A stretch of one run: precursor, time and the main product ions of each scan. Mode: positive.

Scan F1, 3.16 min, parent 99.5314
79.0175:36 81.0347:8 88.0224:100 97.0279:57

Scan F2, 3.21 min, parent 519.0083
95.0103:17 266.9825:16 292.9299:22 319.7275:17 377.8931:24 390.8863:16 432.8912:16 435.1287:17 439.0060:19 451.9982:18 452.8158:19 453.9494:16 457.3084:18 493.0011:17 498.5000:100 504.8142:18 507.5046:99 519.0023:18

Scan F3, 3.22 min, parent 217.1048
122.1046:10 154.0478:17 165.0919:10 167.0183:13 167.0425:6 168.0671:14 174.9433:14 180.9473:19 186.0444:5 195.0696:32 197.9935:13 199.0011:3 199.9521:2 199.9895:12 205.0851:13 217.1075:100

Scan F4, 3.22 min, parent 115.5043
88.4850:26 97.0097:25 97.4928:37 97.5284:8 108.3720:4 115.5056:100

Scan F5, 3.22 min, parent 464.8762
258.0984:41 308.9046:50 314.8624:50 336.4035:38 337.3846:45 346.8555:39 368.8859:100 369.8737:34 372.3816:37 374.8223:80 393.8322:35 394.8325:39 428.8521:98 429.8530:49 446.8609:89 447.8678:46 462.8618:36 464.8752:97

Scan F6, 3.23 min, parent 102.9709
79.0175:15 79.5197:16 84.9603:100 86.5300:9 99.5345:32 102.9705:10

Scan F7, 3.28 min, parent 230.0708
103.0517:2 105.0344:33 106.0378:3 149.0619:6 150.0718:2 156.0652:2 160.9901:9 163.0264:8 178.9981:6 180.0078:2 181.0370:6 197.0125:13 207.0571:10 215.0220:23 216.0255:11 225.0632:9 227.0619:3 230.0692:100

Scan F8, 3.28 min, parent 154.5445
100.9923:5 105.0328:100 106.0382:12 119.0035:5 145.0176:12

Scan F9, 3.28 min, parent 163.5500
105.0343:100 137.0127:6 145.0169:5 145.0284:7

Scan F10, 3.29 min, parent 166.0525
105.0336:100 106.0381:9 118.9989:5 143.0354:4 145.0186:15 152.0407:5 163.0274:39

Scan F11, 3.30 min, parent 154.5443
98.9781:6 100.9927:12 105.0343:100 106.0368:19 111.0859:6 113.9639:8 116.9679:8 119.0027:5 124.9728:6 131.9744:4 134.9746:9

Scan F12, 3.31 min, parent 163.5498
100.9880:22 105.0352:100 106.0414:15 116.9622:13 143.9968:8 145.0127:24 146.9954:14 155.0483:21 162.0078:22

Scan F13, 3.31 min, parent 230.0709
105.0323:100 105.1431:10 106.0369:17 144.0411:20 145.0165:25 149.0610:40 156.0636:34 161.9901:26 197.0163:41 206.9831:10 207.0510:36 213.1650:22 215.0234:55 221.9290:25 223.9500:28 225.0660:16 227.9471:20 230.0687:89

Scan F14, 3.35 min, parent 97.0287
97.0096:100

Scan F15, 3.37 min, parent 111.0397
79.0162:44 80.0200:16 86.9652:14 87.0034:10 88.0241:71 88.0741:4 90.8839:16 90.9426:10 91.0268:43 92.9451:12 96.0122:22 97.0316:100 100.0294:10

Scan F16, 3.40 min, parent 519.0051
108.0661:19 137.0650:19 293.8304:25 293.9068:20 324.3861:24 334.8660:19 339.9919:21 367.0342:26 374.0829:20 395.9912:27 451.4902:24 455.8355:22 468.8099:24 476.2752:23 498.4961:63 498.5862:20 498.9959:22 507.4984:100

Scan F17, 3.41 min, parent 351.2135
120.0598:10 142.0747:10 190.9027:12 214.9192:11 232.9348:13 233.1657:11 235.0967:17 253.8951:13 255.0390:11 262.8986:13 272.8218:10 289.0759:13 293.1345:14 307.1353:11 333.2031:14 341.0913:13 349.1917:20 351.2164:100

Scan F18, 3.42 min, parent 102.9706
84.9623:100 88.0217:12 94.9909:14 100.9916:16 102.9692:27

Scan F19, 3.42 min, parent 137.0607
79.0557:23 84.9580:12 97.9938:34 98.9974:9 99.0794:100 102.9694:56 116.0052:14 117.0022:13 118.0075:24 120.9807:13 125.9914:20 134.0118:28 134.9452:15 137.0629:15

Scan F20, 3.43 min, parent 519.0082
211.1639:17 266.0656:20 321.9256:19 340.9067:19 348.9872:17 372.8986:17 403.1252:18 411.9258:16 441.1341:16 453.9357:22 470.9373:22 488.9893:19 498.4832:73 498.9469:17 498.9964:48 507.5000:100 508.0082:82 516.2821:39

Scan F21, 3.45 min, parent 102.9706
79.0184:37 81.0134:32 84.9595:65 88.0236:83 97.0270:53 102.9699:100

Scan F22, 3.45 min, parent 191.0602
81.0680:57 99.9902:38 105.0314:65 134.0509:60 138.9642:30 156.9772:43 161.0585:39 162.0026:38 172.0848:57 173.0480:40 173.9760:37 174.0681:57 174.9734:100 181.0073:49 181.0376:20 191.0639:25

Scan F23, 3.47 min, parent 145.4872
84.9580:30 97.9571:32 106.9622:100 111.0292:28 111.0821:7 115.9603:30 121.9657:25 122.9790:9 124.9698:26 133.9804:42 136.0554:23 142.9848:90

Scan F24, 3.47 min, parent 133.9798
74.9757:54 114.9662:28 115.9706:100 115.9991:38 117.0882:40

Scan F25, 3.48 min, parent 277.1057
170.0663:14 194.9077:23 198.9302:13 200.9476:14 213.1263:16 216.1104:18 230.9279:17 231.8949:21 234.9480:18 248.9431:33 249.8968:13 251.9075:17 258.1244:13 260.9107:14 263.9285:14 266.9516:14 267.9538:15 277.1060:100

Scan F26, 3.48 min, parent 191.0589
107.0600:37 109.0222:21 133.0761:30 134.0625:22 140.9786:39 149.0580:47 152.9540:31 155.0385:5 164.0605:28 166.1001:33 172.9945:21 174.9753:100

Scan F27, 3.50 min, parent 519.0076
230.0755:11 306.7985:11 330.9844:10 349.8999:10 355.0957:13 357.0996:11 387.4464:10 393.0539:11 445.4894:11 480.4845:14 489.3105:10 498.4990:50 498.9999:14 507.5012:100 508.0109:30 511.3546:10 516.5013:11 517.0093:24

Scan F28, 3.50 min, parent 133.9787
84.9568:18 94.0185:25 106.9631:25 124.9750:57 133.9779:100

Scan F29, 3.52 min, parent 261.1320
129.8992:1 132.0510:8 143.0019:5 155.9192:8 173.0489:4 194.9048:10 198.1098:6 208.9377:5 209.1762:8 217.0779:6 217.0972:8 233.0631:5 237.9543:5 239.9358:5 241.1041:9 241.9454:5 261.1290:100

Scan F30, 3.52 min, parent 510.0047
181.0485:33 199.0630:15 247.8680:12 319.0614:13 343.1004:16 363.3737:17 368.8965:14 378.1273:14 430.5171:12 432.3091:16 433.9397:16 435.8044:13 447.8614:15 469.4043:16 498.4992:49 499.0004:14 507.4945:100 508.3037:17

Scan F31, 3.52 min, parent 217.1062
123.0535:7 142.1199:2 162.9715:2 188.9740:10 191.0178:2 193.0425:7 195.0963:9 205.1413:7 207.0216:5 217.1074:100

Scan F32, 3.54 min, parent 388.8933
191.1449:14 244.0298:14 262.9242:16 269.9217:13 292.0786:14 298.8369:16 332.8565:17 333.8514:15 337.9193:13 345.3127:12 349.0959:12 352.8811:26 359.1339:20 359.2370:13 362.9993:13 368.8804:19 370.8783:35 388.8955:100

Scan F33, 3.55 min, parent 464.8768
248.9413:24 279.9320:20 314.8506:52 356.8162:22 368.8815:41 369.8886:25 374.8345:33 376.8143:36 379.8982:23 392.8256:27 394.8351:20 410.8380:68 428.8462:68 438.0457:21 446.8644:100 447.8642:37 463.2177:25 464.8742:97

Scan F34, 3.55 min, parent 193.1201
134.8864:9 140.9613:13 152.9565:10 157.0169:21 158.9542:11 160.9613:20 168.9719:17 169.0180:19 170.9616:9 173.1026:23 174.9791:38 175.2100:11 175.9893:14 176.9823:87 177.0131:18 179.0263:17 184.0765:20 193.1172:100

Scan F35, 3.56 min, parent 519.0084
220.0659:17 235.1332:18 247.9413:16 270.0051:19 321.9288:24 349.2968:15 382.8631:14 385.8611:17 443.3148:16 468.3392:14 497.6556:15 498.4879:39 499.0136:18 507.5013:100 508.0141:22 508.5268:24 516.5060:36 517.0017:19

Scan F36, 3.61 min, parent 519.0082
185.0101:15 212.9157:16 247.9368:16 249.0417:14 249.8957:15 250.0157:15 319.9305:23 345.0111:17 354.1604:19 386.4766:15 438.0603:17 447.2527:16 453.9463:28 498.4974:49 507.4984:100 507.9951:24 509.9958:29 516.5134:14

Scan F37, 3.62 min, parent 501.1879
177.1026:8 229.9180:6 251.0403:5 253.1132:7 254.0092:6 270.0369:6 319.9163:7 375.2872:5 389.8711:6 394.8488:5 415.1859:8 424.4707:5 430.8442:8 438.8408:10 441.1508:100 442.1523:17 459.1808:5 480.4706:6

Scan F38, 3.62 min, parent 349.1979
181.0509:12 234.1091:12 250.8583:13 254.8708:14 266.9483:13 286.9882:13 287.0250:17 289.8745:13 291.8931:15 297.8942:13 299.8945:12 299.9858:15 300.3741:14 301.1319:11 330.8845:19 338.8935:11 347.1808:20 349.1952:100

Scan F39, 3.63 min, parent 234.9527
119.0440:25 158.9945:16 186.8998:25 191.9438:19 193.9406:30 198.9295:63 205.0024:6 210.9577:13 216.9494:15 220.0370:27 223.1031:22 233.0802:28 234.9525:100

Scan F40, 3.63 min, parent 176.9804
84.9577:16 105.0419:15 113.9676:15 117.9646:23 140.9548:11 148.9792:11 174.9802:10 176.9806:100

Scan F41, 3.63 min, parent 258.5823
150.0309:29 167.0706:31 172.9889:27 183.0651:45 221.1511:20 223.9039:37 224.0958:20 230.9980:33 235.0294:38 238.0124:26 238.0894:49 241.0185:40 241.0803:31 245.0303:27 247.0912:100 249.0684:33 256.0918:53 256.9744:31

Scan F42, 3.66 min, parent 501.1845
137.0627:12 176.0435:13 235.1051:13 247.9275:11 346.1183:12 370.3663:16 382.8155:12 392.9667:11 400.8647:13 414.4319:15 436.3562:12 438.8359:10 441.1504:100 442.1497:14 451.4841:11 452.9354:11 455.1010:14 498.9856:11

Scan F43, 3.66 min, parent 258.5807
189.1043:15 193.1200:33 203.0633:15 203.1362:18 204.0155:16 207.8731:11 209.0720:12 215.0605:27 234.0729:23 235.0806:17 236.9463:18 238.0687:41 239.2228:12 239.9353:11 240.9579:21 241.0729:24 247.0734:100 248.9551:29

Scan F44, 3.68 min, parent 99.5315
79.0170:29 87.0048:13 88.0244:100 90.9671:13 96.0116:14 97.0071:11 97.0297:39

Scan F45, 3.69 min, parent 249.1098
158.9252:4 161.0940:8 174.9237:4 190.0716:8 194.9075:8 203.9143:8 204.9052:7 204.9351:7 208.0716:5 222.9537:4 224.9295:5 231.0403:5 232.9364:12 233.0819:5 235.9452:8 236.1207:4 240.9563:5 249.1114:100

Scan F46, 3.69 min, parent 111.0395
79.0210:34 88.0239:100 91.0228:38 94.0263:43 97.0294:61 98.0336:30 99.0119:55 100.0315:40 108.9576:23

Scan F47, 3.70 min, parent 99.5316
79.0167:49 80.9923:47 88.0231:100 88.1151:11 90.0073:14 97.0271:84 97.1305:6

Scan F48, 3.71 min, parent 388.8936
234.0925:18 238.8746:19 310.9135:20 316.8472:30 334.8881:21 350.8638:32 352.8636:37 354.8902:28 368.8806:42 370.1380:19 370.8711:40 371.8810:18 372.9016:19 375.8697:18 379.1110:20 380.3855:23 387.1392:22 388.8947:100

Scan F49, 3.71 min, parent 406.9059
163.0481:100 202.9537:62 223.9311:57 224.9311:63 233.9306:52 250.1059:69 257.0862:69 312.8976:81 317.0692:65 327.8712:86 330.0747:69 348.2000:56 358.8848:52 359.8743:63 370.8890:90 388.8938:98 389.8860:54 405.2039:69

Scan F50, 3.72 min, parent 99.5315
78.9583:40 79.0188:53 88.0239:100 97.0301:63

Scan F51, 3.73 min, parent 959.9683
167.0718:9 313.1010:7 323.1811:8 472.2637:13 540.1956:7 574.1992:8 584.8143:10 651.0815:7 756.9221:11 801.4543:8 815.4799:10 817.3145:16 835.6346:11 838.6415:9 904.1419:9 933.8130:7 943.7861:8 959.9719:100

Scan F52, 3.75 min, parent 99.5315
79.0177:20 80.9953:35 88.0248:100 90.9470:9 97.0274:63

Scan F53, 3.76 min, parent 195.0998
84.9605:10 95.0841:13 111.0420:15 113.9611:18 133.0859:11 140.9576:14 157.9525:5 158.9713:55 170.9648:23 176.9819:100 179.0941:11 184.9605:5 188.9768:10 195.0980:78

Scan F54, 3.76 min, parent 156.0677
84.9589:39 95.0875:52 115.0134:32 115.9692:60 120.9821:61 124.9705:89 131.9778:76 133.0697:57 133.9776:56 135.9881:16 136.9504:42 142.9843:100 143.9802:37

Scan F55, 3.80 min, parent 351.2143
180.0756:3 271.9220:3 273.1014:3 286.8603:4 294.9011:3 298.0314:3 300.9124:3 323.3832:4 330.3946:3 332.8967:4 335.1546:3 336.1131:7 338.8934:3 342.9010:3 343.3887:4 348.4087:3 349.1961:20 351.2146:100

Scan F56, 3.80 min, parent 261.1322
123.1204:9 169.0524:6 187.0589:7 197.0466:7 197.9627:12 205.0763:6 211.0277:6 215.0651:11 224.9095:7 225.0310:9 226.9473:13 235.0487:2 243.0217:11 243.0963:8 244.1048:7 245.0698:9 251.0807:7 261.1292:100

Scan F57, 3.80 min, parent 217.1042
106.9794:12 145.1033:12 159.0428:12 177.0085:13 197.0079:12 200.0238:6 200.9430:5 203.9425:11 206.0914:11 211.9906:7 217.1051:100

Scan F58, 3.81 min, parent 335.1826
189.0621:8 203.0600:7 234.8565:4 235.0642:4 245.0421:6 254.8538:4 277.1412:5 278.2019:4 290.1721:8 294.0776:5 297.8934:5 312.1617:10 315.9239:5 318.9155:8 326.9379:6 333.1731:11 333.2014:15 335.1804:100

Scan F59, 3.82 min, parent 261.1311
84.9570:5 153.0894:4 165.0906:5 187.0623:4 193.0988:4 201.0819:5 203.9130:6 205.0693:4 227.0249:5 230.9322:8 233.0724:4 242.9198:6 243.0482:5 244.0917:5 248.9452:5 249.0702:6 251.0830:12 261.1327:100

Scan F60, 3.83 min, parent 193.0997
135.0472:32 137.0617:25 152.9451:23 156.9633:80 161.1333:20 166.9486:26 174.9949:18 176.9363:9 176.9798:100 193.1013:57

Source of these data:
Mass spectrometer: maXis
Run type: blank
Method: C18 reverse phase, ESI positive, maXis
Study: Shiseido skin samples
Keywords: skin, beauty products
